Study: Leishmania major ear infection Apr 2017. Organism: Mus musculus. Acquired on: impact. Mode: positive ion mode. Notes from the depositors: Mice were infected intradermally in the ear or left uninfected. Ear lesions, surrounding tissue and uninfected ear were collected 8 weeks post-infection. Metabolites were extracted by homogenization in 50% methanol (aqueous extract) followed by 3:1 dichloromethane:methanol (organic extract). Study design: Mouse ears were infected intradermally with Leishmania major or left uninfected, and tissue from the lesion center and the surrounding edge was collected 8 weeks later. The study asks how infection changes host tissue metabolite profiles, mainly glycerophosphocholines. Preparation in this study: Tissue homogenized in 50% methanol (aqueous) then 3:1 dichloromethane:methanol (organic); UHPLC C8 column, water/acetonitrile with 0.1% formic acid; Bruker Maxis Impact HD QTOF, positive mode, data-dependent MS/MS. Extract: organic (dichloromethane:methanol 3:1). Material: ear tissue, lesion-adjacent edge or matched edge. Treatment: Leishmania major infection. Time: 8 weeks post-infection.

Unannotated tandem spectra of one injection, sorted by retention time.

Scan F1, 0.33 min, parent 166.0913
79.062	75
84.967	102
91.061	35
93.077	58
103.061	259
104.063	36
105.053	46
120.087	999
121.090	37
166.089	40

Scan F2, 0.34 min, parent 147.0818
84.051	999
84.088	239
85.036	34
130.056	111

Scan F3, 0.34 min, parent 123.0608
78.041	158
80.057	652
81.061	60
84.959	26
94.052	60
96.051	186
97.054	20
104.002	27
105.005	29
105.050	57
105.080	55
106.038	52
107.036	22
123.061	999

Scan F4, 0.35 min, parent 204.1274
74.937	69
74.987	64
84.051	246
84.089	182
84.966	279
85.036	999
86.010	74
86.103	58
98.992	67
103.045	64
112.119	127
114.134	74
128.955	60
130.056	175
130.092	60
138.977	71
140.008	69
144.105	136
145.052	78
156.991	81
158.017	97
158.997	55
159.141	101
168.017	71
174.020	76
174.988	161
191.003	157
201.002	113

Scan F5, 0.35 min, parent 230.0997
84.089	520
84.967	785
90.954	181
97.999	135
100.029	246
106.055	260
109.081	139
114.074	130
116.078	339
118.091	646
127.038	999
128.040	163
132.962	149
144.044	153
156.979	214
158.002	177
162.028	153
162.978	181
165.066	144
174.991	632
176.028	260
184.973	195
186.003	177
186.114	242
198.010	167
204.022	158
214.958	139
223.010	149

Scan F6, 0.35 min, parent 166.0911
79.061	52
84.967	163
91.061	36
93.077	70
95.057	61
103.061	553
104.065	32
105.052	35
107.056	30
120.087	999
121.091	75

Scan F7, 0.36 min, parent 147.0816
84.052	999
84.088	207
84.968	52
130.057	206
130.093	52

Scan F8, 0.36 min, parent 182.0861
79.006	71
81.051	57
84.967	273
91.061	999
92.065	99
95.058	566
96.060	110
97.978	126
103.059	85
105.051	117
107.061	90
113.970	80
119.056	687
120.060	74
121.015	74
121.084	55
123.051	865
124.053	79
131.976	69
136.081	730
136.960	65
137.083	137
138.995	57
139.027	55
147.050	68
152.957	57
163.975	60
165.063	110

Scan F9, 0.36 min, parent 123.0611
76.023	32
78.043	120
79.051	19
80.057	618
80.963	30
81.061	33
90.013	35
95.057	87
96.050	135
104.001	33
106.038	62
123.061	999

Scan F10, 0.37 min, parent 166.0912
79.061	65
84.967	214
91.060	62
93.076	81
95.057	71
102.976	44
103.061	392
104.064	47
105.050	59
120.087	999
121.090	71

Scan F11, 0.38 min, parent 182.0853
74.960	56
84.965	53
90.954	43
91.062	999
93.020	54
93.075	47
95.055	496
97.976	133
107.054	62
108.089	70
113.971	226
119.055	335
121.012	41
123.049	441
124.049	49
131.970	72
133.125	66
133.987	41
136.081	614
136.936	41
137.086	83
138.996	78
142.990	95
147.005	59
147.051	119
165.058	234
166.059	49
170.970	103

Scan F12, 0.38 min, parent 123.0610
74.984	37
78.040	91
79.048	48
80.057	999
81.059	41
84.052	41
94.054	30
95.068	36
96.050	99
105.049	41
106.016	41
112.045	36
119.924	31
123.062	792

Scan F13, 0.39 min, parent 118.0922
76.939	25
79.062	28
84.051	17
84.967	110
86.992	30
92.022	32
94.999	31
96.995	37
103.063	112
103.983	22
104.001	113
105.049	19
118.092	999

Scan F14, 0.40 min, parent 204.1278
83.034	74
84.053	217
84.967	236
85.036	999
86.042	74
86.103	162
102.979	123
103.984	85
115.011	77
115.062	74
122.970	96
132.092	132
141.999	91
144.110	118
145.049	77
154.945	211
157.004	118
158.991	178
168.933	85
174.985	428
176.983	360
182.981	170
183.022	88
186.012	93
188.938	93
190.968	107
190.994	74
204.127	381

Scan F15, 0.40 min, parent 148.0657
79.007	37
84.052	999
84.090	185
84.967	283
85.095	36
88.989	42
93.026	35
95.059	35
97.016	131
102.060	92
102.978	67
104.059	34
106.034	33
106.996	58
111.029	39
125.010	50
128.051	42
130.053	92
133.982	35
138.968	31

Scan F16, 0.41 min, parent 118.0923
76.048	40
81.896	24
84.052	40
84.091	21
84.966	221
88.030	41
89.043	36
91.061	60
93.073	28
95.054	29
97.000	24
97.993	26
102.977	72
103.061	168
104.003	111
105.051	65
106.070	45
110.984	28
118.092	999

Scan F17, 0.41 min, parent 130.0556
84.052	999
84.086	65
84.966	122
86.104	203
90.062	91
102.975	32
104.002	86
130.054	83

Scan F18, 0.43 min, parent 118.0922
76.936	59
77.045	98
84.965	65
87.052	111
91.060	81
93.076	211
93.962	59
94.999	91
95.959	91
96.997	65
103.060	130
104.000	120
113.009	46
118.093	999

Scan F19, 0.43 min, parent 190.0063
77.006	91
84.052	863
84.968	999
92.912	105
102.978	101
111.030	300
115.024	105
116.973	133
116.988	112
118.975	133
121.988	119
122.965	259
130.056	248
135.004	154
138.972	133
138.997	108
140.973	119
141.006	105
144.002	119
144.123	115
152.957	105
154.947	94
158.989	234
172.026	98
172.102	108
174.967	157
176.977	185
178.992	101

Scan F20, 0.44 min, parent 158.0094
74.959	55
79.004	198
81.080	48
84.055	92
84.967	387
94.998	44
96.997	133
97.015	201
100.090	58
102.977	73
104.003	230
106.998	153
108.002	55
108.961	51
115.956	44
115.977	48
116.984	53
124.975	61
125.007	119
129.991	55
133.984	699
134.148	43
134.950	89
136.939	49
142.989	999
143.989	216
147.001	70
158.012	49

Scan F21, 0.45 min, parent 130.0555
84.052	999
84.088	31
84.967	104
85.054	52
86.104	153
90.063	55
94.998	35
104.003	90
130.055	112

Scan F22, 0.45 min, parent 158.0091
76.987	43
79.005	194
81.017	70
84.049	73
84.966	100
90.953	37
94.996	83
95.054	46
97.001	41
97.012	64
97.973	36
104.002	198
105.992	41
106.997	156
112.091	53
116.076	39
124.981	46
125.008	41
126.994	37
131.025	41
131.981	71
133.984	955
137.986	40
138.941	39
142.990	999
143.987	71
152.958	84
153.993	50

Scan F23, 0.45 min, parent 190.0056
79.004	241
84.052	508
84.966	999
86.104	108
97.004	134
100.975	146
101.001	108
102.977	172
106.998	185
118.955	177
121.009	211
122.972	116
130.055	314
131.066	125
134.076	172
135.948	194
138.970	233
140.996	151
144.023	121
156.985	138
158.010	224
158.990	237
170.973	125
171.986	112
172.992	207
174.975	581
176.984	198
186.932	121

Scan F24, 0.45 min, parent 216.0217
84.052	160
84.966	999
96.095	129
100.996	160
102.976	400
128.927	129
128.994	151
136.937	298
138.968	169
140.006	298
150.013	182
150.917	133
152.025	155
154.942	182
156.980	342
158.018	271
158.934	138
158.998	124
160.991	155
168.923	142
174.994	422
184.982	151
186.982	186
188.016	133
193.006	404
196.924	417
202.987	160
210.930	129

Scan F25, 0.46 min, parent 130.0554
84.052	999
84.967	100
85.056	32
86.104	110
104.002	78
130.057	76

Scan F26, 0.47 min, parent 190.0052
74.939	219
79.005	338
84.051	461
84.967	999
88.961	269
97.016	105
98.995	146
100.951	114
102.976	237
106.995	100
118.045	141
118.957	96
119.942	123
122.974	214
125.010	110
126.892	100
131.981	114
139.000	169
140.003	105
142.978	214
152.959	269
156.963	123
158.983	401
161.006	205
162.041	105
170.967	224
174.981	520
176.994	173

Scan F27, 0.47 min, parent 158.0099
74.937	57
79.003	71
84.091	39
84.967	205
95.000	44
97.000	111
97.016	336
98.998	34
104.002	65
106.971	48
110.982	42
115.014	56
115.035	44
115.976	34
116.984	49
124.982	145
125.008	129
126.974	44
128.991	44
131.978	64
133.986	684
134.101	38
134.980	84
142.991	999
143.988	163
147.000	63
151.998	38
154.997	36

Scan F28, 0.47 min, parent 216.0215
84.052	320
84.945	111
84.966	999
86.105	221
88.026	186
93.075	111
100.997	344
102.061	115
102.977	186
114.043	111
116.996	158
117.084	111
119.006	103
124.067	118
141.014	122
158.017	292
160.052	115
166.970	138
168.000	103
168.981	178
170.035	115
174.996	292
188.975	241
193.004	158
194.125	158
194.952	142
194.985	115
198.997	150

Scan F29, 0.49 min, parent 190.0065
79.007	96
84.052	478
84.967	999
85.054	73
88.026	82
94.048	70
102.974	110
108.088	90
120.963	110
122.964	82
125.013	163
125.990	155
128.942	90
130.053	231
130.961	96
140.007	189
142.977	82
145.084	90
152.958	177
153.037	113
158.019	113
158.984	352
160.992	73
166.991	76
168.929	90
174.977	388
176.026	155
176.996	121

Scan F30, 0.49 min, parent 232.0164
84.967	238
90.954	222
97.012	148
102.961	133
102.977	343
108.048	172
108.969	168
118.946	152
133.025	137
133.992	117
140.006	761
153.967	144
154.945	168
155.977	121
156.979	289
158.019	999
158.996	140
160.014	137
168.005	148
169.978	172
174.003	133
176.026	831
186.017	191
190.962	129
199.995	187
204.030	293
204.947	156
230.142	125

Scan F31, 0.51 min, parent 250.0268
84.049	287
84.968	448
86.103	114
88.049	95
100.012	121
117.078	118
130.058	103
134.947	162
138.042	129
152.923	118
158.019	242
162.040	95
167.990	92
170.968	88
176.033	103
181.981	103
190.018	92
190.934	99
192.853	95
192.952	99
198.934	103
214.095	165
216.943	217
218.963	235
220.961	129
227.108	92
234.955	999
236.958	224

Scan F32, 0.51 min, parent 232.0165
84.951	126
84.968	999
86.104	195
87.972	126
100.976	145
102.976	222
106.053	134
121.997	321
136.911	138
139.971	245
140.007	846
140.985	115
142.996	126
150.929	130
158.021	662
158.933	176
159.978	145
168.001	138
168.928	207
172.961	126
174.100	188
176.027	444
186.010	283
186.942	165
193.957	126
204.020	230
204.948	172
232.014	149

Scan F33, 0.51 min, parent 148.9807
78.895	59
79.005	96
84.051	189
84.968	999
85.095	43
87.000	59
88.959	96
97.015	245
99.008	37
101.001	40
102.978	67
103.982	31
105.009	83
106.069	58
106.973	35
111.030	86
116.974	34
119.023	37
120.983	43
122.026	82
123.017	32
133.983	41
134.948	32
136.951	34

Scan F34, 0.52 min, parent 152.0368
80.951	66
84.052	106
87.000	226
89.000	81
94.995	96
97.001	145
97.014	177
105.010	79
105.961	79
106.015	83
106.999	79
110.041	110
110.076	71
113.029	71
116.939	199
118.040	113
118.971	91
123.019	169
124.025	106
125.006	88
133.987	150
134.947	999
135.030	79
136.020	142
136.950	69
137.031	91
142.991	280
148.974	91

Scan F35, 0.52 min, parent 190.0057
79.003	109
84.052	403
84.968	999
90.955	170
97.014	185
102.975	279
104.002	124
104.981	109
114.978	109
116.980	189
121.976	151
125.012	147
130.045	260
134.946	143
135.956	102
140.004	147
141.006	109
142.990	124
158.021	155
158.984	388
159.980	143
160.988	106
162.976	124
170.970	170
174.976	867
175.996	102
176.026	204
176.985	347

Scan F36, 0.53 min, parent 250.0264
74.935	55
84.044	47
84.967	227
94.071	51
102.976	51
107.012	49
129.036	65
135.957	45
137.048	85
140.009	55
165.970	55
168.012	61
175.083	106
176.030	158
180.992	47
187.004	71
192.942	75
198.939	185
208.929	75
210.878	57
212.926	144
216.946	75
219.046	51
234.956	999
235.948	53
236.965	140
238.904	51
238.961	49

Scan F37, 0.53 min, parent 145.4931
79.027	79
84.050	680
84.090	139
84.966	146
86.070	60
86.104	53
86.997	46
94.996	81
98.028	67
99.047	46
100.025	53
104.003	149
109.034	57
114.977	91
116.004	57
116.973	65
119.043	55
119.917	62
121.996	48
124.977	160
128.055	43
133.985	395
142.025	69
142.990	999
143.160	74

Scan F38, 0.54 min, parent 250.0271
79.060	104
84.966	98
110.078	86
120.986	83
131.011	98
136.081	113
140.009	74
152.953	104
154.945	133
155.017	98
158.014	119
162.037	86
167.939	101
174.902	89
176.030	101
190.967	163
191.937	83
192.028	125
204.984	77
206.992	80
212.955	89
216.944	130
218.959	385
219.931	104
221.980	77
234.954	999
236.957	210
237.961	80

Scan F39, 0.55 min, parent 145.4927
78.992	63
84.052	999
84.966	361
85.037	185
87.002	113
97.003	69
100.119	72
105.011	72
110.077	66
124.962	88
124.980	304
125.978	72
128.989	135
130.054	116
133.021	66
133.984	742
134.985	97
141.847	50
142.990	979
143.187	94

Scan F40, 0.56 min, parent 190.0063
84.053	331
84.967	999
85.094	135
97.040	85
102.978	346
106.963	164
116.947	97
120.084	92
120.964	90
122.964	164
125.008	145
130.038	77
136.927	77
139.001	130
140.973	259
142.976	189
152.959	142
156.969	82
158.984	508
159.979	100
160.996	117
170.968	207
171.975	77
174.982	359
175.972	110
176.026	97
176.990	187
179.009	140

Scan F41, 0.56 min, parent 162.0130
77.004	105
78.993	114
84.051	232
84.968	561
85.992	149
94.995	254
97.016	105
100.976	101
102.971	66
104.001	118
105.003	140
106.069	88
116.074	140
116.978	83
118.970	92
120.979	127
121.023	105
122.102	96
123.034	96
124.984	166
127.045	118
132.087	101
133.984	916
134.947	83
137.961	110
140.007	118
142.990	999
152.958	193

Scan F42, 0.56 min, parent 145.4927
78.991	86
81.987	97
84.053	280
84.088	123
84.966	203
90.953	38
97.000	78
100.029	56
101.037	88
103.988	76
104.003	169
105.039	44
113.062	78
115.977	141
118.043	145
123.966	50
124.980	318
125.969	62
130.028	56
130.057	82
133.956	52
133.986	509
134.948	56
134.981	48
142.989	999
143.174	44
143.990	137

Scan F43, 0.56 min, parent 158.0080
74.938	102
79.005	44
84.085	52
84.966	148
90.957	33
97.013	490
97.974	64
104.003	227
114.132	36
116.011	40
116.955	51
116.980	37
118.079	55
124.981	203
125.009	195
131.981	51
133.984	774
134.949	64
134.987	67
136.954	33
138.943	60
138.955	75
140.141	33
141.970	43
142.990	999
143.991	115
152.956	55
153.962	32

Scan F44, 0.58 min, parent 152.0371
79.004	423
82.019	153
82.942	184
84.054	148
85.039	153
95.000	168
95.018	209
96.053	184
96.999	158
98.996	143
100.032	245
104.004	163
105.010	739
110.041	714
112.053	173
116.938	352
122.024	133
123.012	143
125.013	178
130.984	112
133.978	112
134.926	117
134.948	999
134.987	148
135.034	382
146.005	138
146.032	143
147.004	306

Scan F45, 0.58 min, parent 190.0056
84.054	51
84.966	999
97.012	42
102.979	154
104.965	64
105.005	60
105.076	53
106.998	53
111.027	91
118.934	59
120.987	265
121.014	66
122.960	110
134.949	68
138.964	44
139.001	51
152.957	53
156.977	143
158.017	101
158.982	179
160.990	106
167.020	44
170.948	44
170.972	112
174.978	393
176.953	49
176.987	155
179.016	64

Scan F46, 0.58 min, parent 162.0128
78.993	143
79.004	126
84.052	163
84.968	481
85.993	114
89.044	106
89.971	110
90.960	184
94.996	151
99.008	114
102.976	151
104.002	457
113.995	171
115.977	114
118.947	102
124.027	106
124.981	290
128.986	94
129.009	126
133.015	151
133.985	999
134.107	130
134.950	188
139.037	118
142.991	616
151.043	106
152.957	281
156.978	110

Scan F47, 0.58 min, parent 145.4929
83.060	51
84.052	68
84.967	125
85.970	73
85.994	41
87.003	50
91.059	31
94.035	45
97.002	98
103.990	77
104.004	86
106.970	118
107.033	44
115.973	36
118.976	66
120.987	50
121.993	36
122.021	36
122.951	32
122.993	35
124.982	163
128.951	32
133.984	446
134.956	41
142.964	71
142.990	999
143.122	36
143.991	51

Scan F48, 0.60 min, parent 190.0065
79.005	65
84.052	122
84.087	57
84.967	999
85.078	69
97.014	119
102.979	100
104.965	69
107.000	176
111.030	95
116.064	65
121.972	111
121.989	54
122.962	70
122.973	78
125.001	95
125.994	65
130.056	78
131.981	52
138.962	54
140.968	174
140.987	52
152.959	87
156.969	137
158.006	52
158.989	141
174.979	198
183.002	59

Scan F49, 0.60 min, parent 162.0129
78.991	110
84.967	396
85.993	83
89.950	83
90.953	50
94.999	69
97.002	102
102.031	91
102.097	61
104.002	396
105.941	63
106.996	94
115.011	201
115.982	165
124.975	171
125.021	61
125.142	135
131.007	50
133.983	182
134.942	110
136.854	94
142.992	999
145.992	44
146.982	52
150.030	99
151.991	58
152.931	61
152.957	110

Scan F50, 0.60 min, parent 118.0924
76.988	63
78.992	97
84.966	120
85.993	188
86.956	86
94.998	362
96.091	80
97.001	120
98.995	74
103.060	334
104.003	999
105.003	168
105.051	68
113.006	208
118.090	477

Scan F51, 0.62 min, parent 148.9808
79.005	114
84.053	142
84.967	999
85.042	104
85.060	97
85.952	78
86.999	55
88.963	69
89.000	78
90.909	62
96.995	85
97.016	211
99.011	104
102.976	90
103.060	62
105.009	45
105.051	88
106.997	130
107.057	47
110.980	52
112.116	81
121.010	74
121.961	76
123.020	64
126.993	71
131.057	74
133.034	36
137.981	66
